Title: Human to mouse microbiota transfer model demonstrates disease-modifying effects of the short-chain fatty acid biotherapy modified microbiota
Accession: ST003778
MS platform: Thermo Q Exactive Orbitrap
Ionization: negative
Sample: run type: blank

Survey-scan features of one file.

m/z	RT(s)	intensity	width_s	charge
371.219	490	2.1e5	52	-
96.970	492	2.4e5	8	-
616.392	492	1.7e5	24	1
698.374	492	1.7e5	22	-
106.041	495	3.3e5	5	-
115.040	496	4.8e5	30	-
96.970	517	2.4e5	17	-
416.841	519	2.3e5	162	-
96.970	528	2.5e5	12	-
304.084	530	3.5e5	15	1
432.030	530	2.0e5	16	-
366.058	530	2.0e5	15	-
220.101	530	1.0e7	15	1
326.065	532	1.9e5	16	-
260.094	533	1.8e5	14	1
106.041	534	6.5e5	4	-
96.970	540	2.5e5	11	-
90.971	556	3.3e5	99	-
96.970	556	2.4e5	9	-
372.222	556	2.2e5	56	-
96.970	559	2.7e5	7	-
371.218	561	1.0e6	70	-
185.106	565	2.8e5	44	-
96.970	565	2.6e5	8	-
89.024	568	2.1e5	6	-
408.855	571	1.7e5	57	-
355.873	574	1.8e5	101	-
96.970	579	2.7e5	11	-
90.971	580	3.6e5	19	-
90.971	588	3.9e5	11	-
89.024	594	3.5e6	25	1
258.081	594	2.0e5	16	-
174.099	595	2.5e6	17	-
96.970	597	2.6e5	21	-
90.971	606	4.5e5	14	-
116.928	607	3.6e5	4	-
96.970	607	3.1e5	24	-
172.958	607	2.7e5	5	-
105.936	607	1.8e5	5	-
134.049	618	9.4e5	35	-
90.971	622	4.7e5	17	-
91.040	628	3.3e5	16	-
96.970	628	2.9e5	8	-
221.087	630	2.2e5	15	-
137.104	632	4.7e6	16	-
90.971	643	5.0e5	27	-
96.970	652	3.5e5	8	-
90.971	659	5.1e5	26	-
96.970	660	4.0e5	11	-
116.928	668	1.8e5	6	-
96.970	674	3.6e5	4	-
96.970	681	3.9e5	7	-
154.057	681	3.2e5	17	-
100.988	684	2.5e5	7	-
146.966	687	3.2e6	15	-
101.981	687	3.7e5	23	-
145.971	688	2.3e5	22	-
100.979	690	1.8e5	14	-
96.970	691	4.0e5	13	-
90.971	692	5.5e5	17	-
216.113	695	2.0e6	19	-
215.109	695	2.3e5	18	-
278.088	695	1.8e5	17	-
238.096	697	6.3e5	19	-
96.970	698	4.1e5	7	-
98.967	702	2.1e5	82	-
96.988	703	3.2e5	49	-
250.037	704	1.7e5	167	-
188.933	705	1.8e5	11	-
90.971	710	5.7e5	19	-
100.978	710	2.0e5	36	-
96.970	714	4.7e5	15	-
130.098	715	5.6e5	60	-
206.047	715	2.0e5	228	-
754.080	717	1.6e5	14	-
771.742	720	3.3e5	126	-
368.383	720	1.9e5	46	-
825.727	723	1.7e5	95	-
802.739	725	2.2e5	34	-
908.705	730	2.7e5	136	-
90.971	731	5.8e5	20	-
930.689	733	7.1e5	157	-
1014.669	733	2.6e5	160	-
122.971	733	1.8e5	9	-
102.990	734	2.9e5	72	-
654.786	734	2.8e5	30	-
877.706	735	1.8e5	90	-
665.778	736	4.4e5	122	-
791.740	736	2.6e5	81	-
453.850	737	2.2e5	77	-
683.438	737	1.8e5	55	-
348.387	739	2.4e5	141	-
208.954	740	1.6e5	51	-
431.868	741	1.8e5	33	-
122.085	742	1.6e6	18	-
100.974	742	1.9e5	15	-
150.962	742	1.7e5	72	-
96.970	743	6.2e5	17	-
314.900	743	2.1e5	93	-
100.978	744	2.1e5	11	-
100.988	745	4.0e5	6	-
230.936	745	2.2e5	75	-
590.813	747	1.9e5	75	-
123.971	747	1.9e5	113	-
367.882	749	1.5e6	207	-
559.814	749	4.2e5	116	-
685.776	749	4.1e5	136	-
100.975	749	2.9e5	8	-
612.796	750	1.5e6	215	-
1036.652	750	2.8e5	62	-
96.970	751	5.1e5	6	-
162.960	752	9.4e6	100	-
462.870	752	2.4e5	59	-
100.999	752	1.8e5	12	-
188.939	753	1.7e7	100	1
294.903	753	6.7e6	97	1
246.898	754	2.1e5	104	-
579.811	755	3.8e5	131	-
167.961	755	2.6e5	90	-
145.983	756	8.7e5	101	-
440.887	756	4.1e5	75	-
738.757	756	3.3e5	83	-
206.950	757	7.8e6	105	1
334.896	757	6.6e6	97	-
400.867	757	5.9e6	164	-
100.979	757	2.3e5	26	-
100.995	757	2.3e5	7	-
336.898	757	2.3e5	93	-
401.369	757	2.0e5	76	-
347.886	757	2.0e6	195	-
484.850	757	6.8e5	124	-
190.944	757	2.8e5	80	-
228.932	758	1.3e7	96	-
122.968	758	1.3e7	115	-
184.968	758	1.2e7	127	-
166.957	758	9.3e6	108	-
506.832	758	1.3e6	207	-
180.926	758	3.4e5	106	-
389.875	758	3.0e5	161	-
120.070	759	1.0e6	14	-
96.970	759	5.0e5	10	-
632.793	759	2.9e5	120	-
100.986	760	2.5e7	164	1
312.914	760	2.9e6	99	1
440.860	760	1.7e6	142	1
328.879	760	4.7e5	192	-
186.972	760	2.3e5	111	-
268.924	761	1.4e6	86	-
401.871	761	3.6e5	119	-
146.980	761	1.9e5	95	-
789.401	761	1.7e5	8	-
246.942	762	2.9e5	79	-
950.684	762	1.6e5	20	-
96.988	763	5.7e5	99	-
262.907	763	3.6e5	206	-
546.823	764	5.1e5	209	-
124.001	764	4.3e5	101	-
190.955	764	2.1e5	74	-
356.904	765	5.9e5	89	-
140.978	766	5.2e6	130	1
100.978	766	2.5e5	14	-
168.961	766	1.7e5	69	-
144.975	767	1.2e7	161	-
718.760	767	6.8e5	166	1
228.956	767	5.5e5	108	-
102.990	767	2.8e5	67	-
246.930	767	2.2e5	110	-
168.973	767	2.0e5	59	-
272.922	768	1.7e6	92	-
96.970	768	5.5e5	23	-
250.940	768	4.7e5	92	-
229.935	768	3.8e5	76	-
335.899	768	2.9e5	87	-
897.703	768	1.8e5	96	-
100.988	769	4.6e5	9	-
824.725	770	1.1e6	215	-
90.971	770	6.6e5	26	-
378.886	771	5.6e5	87	-
180.958	772	3.1e5	118	-
844.724	772	2.3e5	103	-
696.773	773	1.9e5	26	-
100.998	773	1.8e5	10	-
145.979	774	2.9e5	117	-
100.001	774	1.7e5	76	-
526.834	775	2.0e5	93	-
222.915	776	8.6e5	202	-
90.971	777	6.5e5	8	-
185.971	778	3.6e5	101	-
212.076	778	2.9e5	21	-
140.966	781	3.7e5	183	-
190.094	782	8.2e5	20	-
95.980	782	2.0e5	131	-
100.992	783	2.6e5	24	-
156.943	785	1.3e6	237	-
100.979	786	2.3e5	18	-
495.837	787	2.0e5	60	-
100.996	790	2.0e5	23	-
576.803	792	1.7e5	60	-
96.970	793	5.7e5	15	-
170.052	794	3.7e5	21	-
